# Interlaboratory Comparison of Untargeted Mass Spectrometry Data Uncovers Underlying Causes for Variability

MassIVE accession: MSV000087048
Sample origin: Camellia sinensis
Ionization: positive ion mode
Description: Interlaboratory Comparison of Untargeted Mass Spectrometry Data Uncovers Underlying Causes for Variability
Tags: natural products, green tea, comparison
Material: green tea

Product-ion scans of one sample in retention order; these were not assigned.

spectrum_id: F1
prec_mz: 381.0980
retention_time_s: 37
data:
  - [150.955, 6105]
  - [182.964, 4112]
  - [191.954, 9999]
  - [201.015, 3841]
  - [218.968, 7983]
  - [219.030, 2488]
  - [226.980, 5917]
  - [252.828, 2414]
  - [260.000, 2275]
  - [260.980, 5967]
  - [266.988, 2436]
  - [269.967, 3576]
  - [270.975, 3767]
  - [277.002, 2583]
  - [288.983, 4269]
  - [302.960, 2416]
  - [305.007, 2724]
  - [306.988, 9919]

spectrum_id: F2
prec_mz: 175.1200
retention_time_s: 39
data:
  - [67.993, 370]
  - [76.999, 821]
  - [84.045, 2678]
  - [86.004, 673]
  - [97.995, 4843]
  - [107.001, 8046]
  - [107.998, 1119]
  - [108.996, 404]
  - [116.006, 5205]
  - [117.003, 579]
  - [129.103, 2345]
  - [130.050, 2095]
  - [134.957, 823]
  - [137.003, 2189]
  - [137.998, 357]
  - [146.007, 511]
  - [158.082, 9999]
  - [159.085, 806]

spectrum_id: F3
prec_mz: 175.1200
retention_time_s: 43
data:
  - [84.045, 3188]
  - [84.071, 125]
  - [85.029, 151]
  - [85.048, 177]
  - [102.055, 175]
  - [111.092, 127]
  - [112.076, 122]
  - [129.103, 2286]
  - [130.051, 1655]
  - [130.087, 407]
  - [130.106, 173]
  - [131.054, 113]
  - [158.082, 9999]
  - [158.119, 538]
  - [159.085, 907]

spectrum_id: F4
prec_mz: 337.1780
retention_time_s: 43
data:
  - [114.092, 1254]
  - [158.082, 6821]
  - [175.109, 1103]
  - [194.082, 846]
  - [208.061, 5737]
  - [209.064, 711]
  - [221.130, 712]
  - [226.072, 750]
  - [238.071, 2462]
  - [253.119, 8998]
  - [254.122, 1279]
  - [255.132, 698]
  - [256.082, 2583]
  - [265.119, 896]
  - [283.130, 1573]
  - [301.140, 9999]
  - [302.143, 1682]
  - [319.150, 2004]

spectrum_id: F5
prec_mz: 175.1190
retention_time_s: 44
data:
  - [84.045, 3379]
  - [85.029, 136]
  - [85.048, 190]
  - [97.995, 284]
  - [102.056, 170]
  - [107.001, 579]
  - [111.092, 113]
  - [112.077, 128]
  - [116.006, 405]
  - [129.103, 2347]
  - [130.051, 1714]
  - [130.087, 376]
  - [130.106, 190]
  - [131.053, 140]
  - [137.002, 157]
  - [158.082, 9999]
  - [158.118, 264]
  - [159.085, 940]

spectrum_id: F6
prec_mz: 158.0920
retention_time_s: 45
data:
  - [67.993, 786]
  - [72.045, 1814]
  - [76.998, 1412]
  - [79.021, 1183]
  - [84.045, 1754]
  - [85.029, 6034]
  - [86.004, 1289]
  - [97.995, 5506]
  - [98.992, 787]
  - [107.001, 9999]
  - [107.999, 1293]
  - [108.996, 793]
  - [111.093, 1484]
  - [112.076, 1892]
  - [116.006, 5532]
  - [130.050, 2175]
  - [130.087, 9748]
  - [131.090, 909]

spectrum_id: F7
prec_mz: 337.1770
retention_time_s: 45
data:
  - [114.092, 1418]
  - [158.082, 6918]
  - [175.109, 1549]
  - [194.082, 964]
  - [208.060, 5497]
  - [209.064, 699]
  - [221.128, 737]
  - [226.071, 734]
  - [238.071, 2925]
  - [253.119, 9755]
  - [254.122, 1452]
  - [255.130, 688]
  - [256.082, 2423]
  - [265.118, 974]
  - [283.129, 1681]
  - [301.140, 9999]
  - [302.143, 1857]
  - [319.150, 1794]

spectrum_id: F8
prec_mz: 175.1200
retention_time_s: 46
data:
  - [76.998, 232]
  - [84.045, 3276]
  - [85.049, 172]
  - [86.004, 252]
  - [97.995, 937]
  - [102.056, 179]
  - [107.001, 2344]
  - [107.999, 211]
  - [116.007, 1639]
  - [117.004, 158]
  - [129.104, 2127]
  - [130.051, 1694]
  - [130.087, 503]
  - [130.107, 211]
  - [134.956, 230]
  - [137.003, 549]
  - [158.082, 9999]
  - [159.085, 940]

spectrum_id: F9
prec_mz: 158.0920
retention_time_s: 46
data:
  - [67.993, 717]
  - [72.045, 574]
  - [76.999, 1292]
  - [79.022, 997]
  - [84.044, 587]
  - [85.029, 2147]
  - [86.004, 1472]
  - [97.995, 5963]
  - [98.994, 717]
  - [99.990, 688]
  - [107.001, 9999]
  - [107.999, 1301]
  - [108.997, 663]
  - [112.076, 604]
  - [116.006, 6267]
  - [117.005, 654]
  - [130.051, 592]
  - [130.087, 3049]

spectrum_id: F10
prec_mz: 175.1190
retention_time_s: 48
data:
  - [76.998, 547]
  - [84.045, 4084]
  - [86.004, 610]
  - [97.995, 3083]
  - [98.992, 341]
  - [107.001, 5478]
  - [107.999, 560]
  - [116.006, 4436]
  - [117.005, 448]
  - [129.103, 1853]
  - [130.051, 1575]
  - [130.088, 454]
  - [130.106, 408]
  - [134.959, 975]
  - [135.948, 359]
  - [137.003, 1525]
  - [158.082, 9999]
  - [159.083, 775]

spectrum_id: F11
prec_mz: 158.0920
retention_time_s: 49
data:
  - [58.987, 357]
  - [67.993, 531]
  - [76.999, 1597]
  - [79.022, 1004]
  - [85.029, 508]
  - [86.004, 2176]
  - [97.995, 5823]
  - [98.993, 912]
  - [99.991, 586]
  - [105.982, 380]
  - [107.001, 9999]
  - [107.999, 1298]
  - [108.996, 808]
  - [111.092, 296]
  - [116.006, 5597]
  - [117.006, 967]
  - [130.087, 1119]
  - [137.002, 426]

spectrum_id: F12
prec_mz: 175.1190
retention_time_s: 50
data:
  - [76.999, 662]
  - [79.023, 566]
  - [84.045, 3261]
  - [86.004, 1299]
  - [97.995, 4248]
  - [98.990, 629]
  - [107.001, 9999]
  - [107.999, 880]
  - [116.006, 5629]
  - [117.004, 1081]
  - [129.102, 1905]
  - [130.050, 1793]
  - [130.088, 624]
  - [134.956, 1362]
  - [137.002, 2192]
  - [158.082, 9745]
  - [158.960, 475]
  - [159.085, 822]

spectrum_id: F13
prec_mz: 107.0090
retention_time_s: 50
data:
  - [65.042, 9999]
  - [82.051, 9542]
  - [83.060, 6337]
  - [85.977, 6048]
  - [93.047, 7556]

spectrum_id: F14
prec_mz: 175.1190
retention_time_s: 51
data:
  - [58.987, 555]
  - [76.999, 1319]
  - [79.021, 609]
  - [84.045, 3637]
  - [86.005, 1064]
  - [97.994, 5468]
  - [98.994, 618]
  - [107.001, 9076]
  - [107.999, 1155]
  - [116.006, 8217]
  - [117.004, 1217]
  - [129.103, 2315]
  - [130.051, 1262]
  - [130.088, 715]
  - [134.957, 1267]
  - [137.002, 3056]
  - [158.082, 9999]
  - [159.082, 738]

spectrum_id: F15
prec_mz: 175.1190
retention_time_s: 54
data:
  - [67.994, 451]
  - [76.999, 1114]
  - [84.045, 1814]
  - [86.005, 1014]
  - [97.995, 4216]
  - [98.992, 864]
  - [107.001, 9999]
  - [107.997, 1197]
  - [116.006, 6469]
  - [117.005, 704]
  - [129.103, 1114]
  - [130.051, 1067]
  - [130.087, 368]
  - [134.956, 1311]
  - [137.002, 3498]
  - [146.008, 401]
  - [158.082, 5737]
  - [159.084, 711]

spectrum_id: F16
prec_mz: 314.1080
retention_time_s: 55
data:
  - [97.029, 3125]
  - [98.033, 163]
  - [136.062, 9999]
  - [137.065, 776]
  - [143.018, 503]
  - [161.028, 221]
  - [164.058, 471]
  - [178.073, 376]
  - [179.037, 244]
  - [248.077, 247]
  - [250.095, 180]
  - [278.074, 239]
  - [296.080, 916]
  - [297.083, 146]

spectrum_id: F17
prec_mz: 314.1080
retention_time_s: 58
data:
  - [97.029, 4174]
  - [98.033, 148]
  - [136.063, 9999]
  - [137.065, 843]
  - [143.017, 332]
  - [153.018, 108]
  - [161.028, 350]
  - [164.058, 535]
  - [178.072, 374]
  - [179.038, 487]
  - [197.937, 107]
  - [238.925, 111]
  - [248.079, 344]
  - [250.095, 241]
  - [278.072, 199]
  - [296.081, 1022]
  - [297.083, 178]

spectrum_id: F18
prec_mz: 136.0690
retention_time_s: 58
data:
  - [58.988, 493]
  - [67.992, 897]
  - [76.999, 1822]
  - [79.022, 508]
  - [86.005, 2678]
  - [90.985, 304]
  - [95.007, 426]
  - [97.995, 3872]
  - [98.961, 1634]
  - [98.986, 551]
  - [99.991, 419]
  - [107.001, 9999]
  - [107.998, 993]
  - [108.019, 491]
  - [108.996, 783]
  - [116.005, 7475]
  - [117.008, 437]
  - [119.036, 689]

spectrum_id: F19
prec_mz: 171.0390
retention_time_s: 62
data:
  - [81.033, 1225]
  - [84.045, 2602]
  - [89.939, 5146]
  - [90.903, 1417]
  - [96.961, 9037]
  - [97.965, 1351]
  - [107.013, 3581]
  - [109.030, 5175]
  - [112.956, 4663]
  - [125.026, 2016]
  - [127.040, 5449]
  - [128.935, 1533]
  - [128.952, 7138]
  - [129.104, 1734]
  - [130.968, 3430]
  - [131.930, 1800]
  - [153.019, 7807]
  - [158.081, 9999]

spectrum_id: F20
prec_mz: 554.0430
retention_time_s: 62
data:
  - [249.960, 9999]
  - [250.961, 1238]
  - [260.989, 1365]
  - [284.951, 2368]
  - [288.984, 2300]
  - [301.956, 8954]
  - [302.961, 6215]
  - [303.958, 1057]
  - [305.985, 2678]
  - [306.994, 5497]
  - [307.997, 1209]
  - [379.984, 1634]
  - [397.993, 7314]
  - [399.001, 8691]
  - [400.006, 1433]
  - [457.995, 1064]
  - [476.009, 2976]
  - [477.016, 1799]

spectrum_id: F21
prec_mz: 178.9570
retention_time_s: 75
data:
  - [79.023, 1069]
  - [84.960, 1703]
  - [86.004, 2363]
  - [97.969, 4111]
  - [97.995, 4985]
  - [98.960, 1212]
  - [107.000, 9999]
  - [108.998, 1236]
  - [116.007, 9242]
  - [119.048, 2922]
  - [120.990, 1216]
  - [134.956, 5151]
  - [137.000, 890]
  - [139.001, 7485]
  - [141.957, 2132]
  - [147.045, 8490]
  - [151.074, 988]
  - [165.024, 878]

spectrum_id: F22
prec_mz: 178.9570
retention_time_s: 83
data:
  - [67.994, 873]
  - [76.999, 1456]
  - [79.023, 937]
  - [84.961, 1019]
  - [86.004, 1571]
  - [97.970, 5795]
  - [97.994, 3674]
  - [98.962, 939]
  - [107.000, 9999]
  - [107.999, 1362]
  - [108.997, 939]
  - [116.007, 5922]
  - [117.004, 672]
  - [120.991, 1896]
  - [134.958, 1949]
  - [137.002, 579]
  - [139.000, 7309]
  - [141.959, 2236]

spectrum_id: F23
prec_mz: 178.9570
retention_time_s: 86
data:
  - [58.987, 788]
  - [67.993, 772]
  - [79.023, 1327]
  - [84.960, 1416]
  - [86.005, 2558]
  - [90.981, 815]
  - [97.969, 8583]
  - [97.994, 5761]
  - [98.962, 1262]
  - [107.001, 9662]
  - [108.996, 1204]
  - [116.006, 9999]
  - [117.004, 1149]
  - [120.990, 1784]
  - [134.957, 3650]
  - [139.001, 9013]
  - [141.959, 3015]
  - [165.019, 3298]

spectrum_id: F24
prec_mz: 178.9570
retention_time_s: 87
data:
  - [77.000, 1891]
  - [79.022, 1236]
  - [84.962, 999]
  - [86.005, 3869]
  - [97.970, 8920]
  - [97.996, 4794]
  - [98.963, 1235]
  - [99.992, 1094]
  - [107.001, 9999]
  - [108.000, 1819]
  - [108.996, 1217]
  - [116.006, 8866]
  - [120.990, 2047]
  - [134.957, 3989]
  - [139.001, 7651]
  - [141.961, 3811]
  - [157.011, 898]
  - [165.019, 1887]

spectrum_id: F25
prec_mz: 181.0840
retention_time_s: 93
data:
  - [97.969, 5316]
  - [98.963, 832]
  - [100.934, 755]
  - [107.049, 595]
  - [114.985, 457]
  - [115.982, 399]
  - [135.045, 2672]
  - [135.067, 1001]
  - [137.083, 1239]
  - [138.067, 2514]
  - [139.001, 1155]
  - [139.037, 422]
  - [141.960, 1945]
  - [145.029, 745]
  - [153.057, 651]
  - [163.039, 9999]
  - [163.061, 3561]
  - [164.044, 1373]

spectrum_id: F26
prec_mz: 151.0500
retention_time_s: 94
data:
  - [61.010, 391]
  - [70.958, 441]
  - [72.937, 4511]
  - [79.023, 310]
  - [95.049, 569]
  - [102.930, 676]
  - [105.034, 242]
  - [107.050, 298]
  - [109.017, 277]
  - [111.969, 820]
  - [111.985, 395]
  - [113.965, 9999]
  - [123.045, 3017]
  - [132.941, 1013]
  - [133.028, 1305]
  - [135.929, 543]
  - [136.037, 467]
  - [136.930, 242]

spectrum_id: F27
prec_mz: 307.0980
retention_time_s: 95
data:
  - [123.045, 168]
  - [139.040, 9999]
  - [139.073, 140]
  - [140.043, 868]
  - [151.039, 652]
  - [163.040, 975]
  - [164.043, 129]
  - [169.050, 453]
  - [181.050, 1092]
  - [182.054, 109]
  - [195.066, 251]
  - [200.907, 140]
  - [205.050, 110]
  - [212.909, 140]
  - [223.062, 346]
  - [230.918, 1849]
  - [247.061, 220]
  - [289.069, 224]

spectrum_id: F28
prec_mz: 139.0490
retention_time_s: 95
data:
  - [67.995, 960]
  - [76.999, 3229]
  - [79.021, 1253]
  - [86.004, 6577]
  - [93.034, 1077]
  - [97.969, 1307]
  - [97.994, 1679]
  - [98.961, 9999]
  - [98.986, 1291]
  - [100.958, 4231]
  - [102.014, 4384]
  - [107.001, 3764]
  - [108.000, 1109]
  - [108.996, 907]
  - [111.044, 2902]
  - [116.006, 2744]
  - [117.003, 916]
  - [121.029, 3801]

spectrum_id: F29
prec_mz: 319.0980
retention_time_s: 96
data:
  - [139.040, 6019]
  - [151.039, 9999]
  - [152.043, 579]
  - [153.056, 885]
  - [162.974, 617]
  - [163.039, 2890]
  - [169.050, 746]
  - [179.034, 855]
  - [181.050, 2753]
  - [189.055, 843]
  - [193.050, 915]
  - [231.065, 432]
  - [233.081, 1338]
  - [259.060, 1497]
  - [269.048, 412]
  - [283.058, 463]
  - [301.071, 2005]
  - [302.075, 483]

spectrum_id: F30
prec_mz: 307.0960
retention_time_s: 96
data:
  - [123.044, 172]
  - [139.040, 9999]
  - [140.043, 970]
  - [151.039, 596]
  - [163.040, 1221]
  - [169.050, 547]
  - [181.049, 1244]
  - [195.065, 200]
  - [200.906, 603]
  - [212.908, 522]
  - [214.945, 177]
  - [223.060, 286]
  - [228.922, 290]
  - [230.917, 6533]
  - [231.918, 269]
  - [232.917, 244]
  - [243.167, 218]
  - [247.061, 353]
